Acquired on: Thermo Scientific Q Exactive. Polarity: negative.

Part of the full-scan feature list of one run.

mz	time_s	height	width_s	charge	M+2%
236.952	61	9.5e5	3	-	-
143.915	61	8.2e5	3	-	-
158.939	61	8.0e5	3	-	-
195.906	61	6.7e5	3	-	-
132.900	61	4.1e5	3	-	-
272.883	61	3.9e5	3	-	-
169.834	61	3.3e5	3	-	-
98.949	61	3.2e5	3	-	-
174.947	61	3.0e5	3	-	-
167.836	61	2.8e5	3	-	-
137.892	61	2.7e5	3	-	-
192.911	61	2.2e5	3	-	-
153.868	61	1.4e5	3	-	-
255.822	62	4.4e5	3	-	-
257.819	62	4.3e5	3	-	-
197.808	62	7.4e5	4	-	-
195.811	62	5.9e5	4	-	-
199.805	62	3.6e5	4	-	-
239.059	62	1.5e5	15	-	-
259.816	62	1.4e5	3	-	-
187.861	63	9.1e5	4	-	-
136.863	63	7.0e5	5	-	-
189.858	63	5.9e5	4	-	-
159.878	63	5.4e5	1	-	-
161.875	63	3.8e5	1	-	-
224.803	63	3.3e5	5	-	-
158.846	63	2.0e5	2	-	-
155.874	63	1.9e5	5	-	-
141.868	63	1.6e5	1	-	-
287.994	63	1.4e5	2	-	-
208.931	63	1.4e5	2	-	-
300.968	66	1.4e5	9	-	-
123.902	69	4.4e5	1	-	-
187.861	69	3.8e5	2	-	-
136.863	69	3.7e5	2	-	-
214.880	69	1.1e5	2	-	-
99.926	70	1.8e5	2	-	-
146.966	72	7.2e5	8	-	-
134.894	72	5.7e5	2	-	-
136.863	72	4.0e5	2	-	-
194.905	72	3.9e5	2	-	-
116.928	72	2.7e5	2	-	-
103.015	72	2.0e5	7	-	-
99.926	72	1.8e5	1	-	-
136.891	72	1.8e5	2	-	-
183.037	72	1.5e5	6	-	-
191.019	72	1.2e5	2	-	-
124.984	72	3.9e5	7	-	-
339.927	73	1.3e5	7	-	-
85.004	73	1.1e5	4	-	-
356.171	73	2.0e5	50	-	-
96.969	75	8.8e5	2	-	-
134.894	75	3.4e5	2	-	-
118.918	81	1.2e5	42	-	-
210.931	82	1.4e5	40	-	-
208.934	83	3.7e5	40	-	-
112.955	83	2.7e5	53	-	-
95.952	88	5.3e5	53	-	-
196.994	108	1.5e5	41	-	-
172.958	108	1.9e5	41	-	-
250.981	108	1.1e5	41	-	-
122.976	112	1.4e5	47	-	-
273.127	116	4.6e5	7	2	-
498.930	117	1.3e5	11	1	-
500.102	117	1.1e5	8	-	-
259.111	118	2.4e5	7	2	-
321.044	118	5.1e5	12	1	-
295.129	119	2.4e5	6	2	-
490.280	119	1.6e5	16	1	-
305.049	119	7.4e5	12	1	5
217.976	119	4.4e5	14	1	-
308.137	119	3.5e5	6	2	-
280.117	119	1.9e5	6	2	-
466.307	119	1.9e5	9	-	-
307.111	119	1.1e5	12	2	-
288.122	120	3.1e5	7	2	-
220.968	120	1.2e5	13	-	-
465.304	121	6.5e5	9	-	-
281.124	121	4.5e5	6	2	-
289.130	121	3.4e5	7	2	-
295.111	121	2.7e5	9	2	-
309.174	121	2.3e5	9	1	-
287.114	121	1.4e5	7	2	-
479.319	121	1.2e5	9	1	-
484.304	121	1.2e5	12	1	-
339.199	122	8.3e5	9	1	-
315.127	122	2.4e5	6	2	-
215.997	122	1.6e5	15	-	-
316.134	122	2.8e5	9	-	-
267.109	123	1.3e5	7	2	-
301.129	123	2.3e5	12	-	-
483.169	123	4.8e5	16	1	-
250.145	123	3.8e5	12	-	-
281.059	123	3.5e5	6	2	-
481.299	123	2.5e5	10	1	-
310.135	124	1.3e5	9	2	-
316.636	124	1.1e5	10	-	-
297.153	125	6.4e5	9	-	-
239.997	125	2.6e5	19	-	-
296.119	125	5.4e5	8	2	-
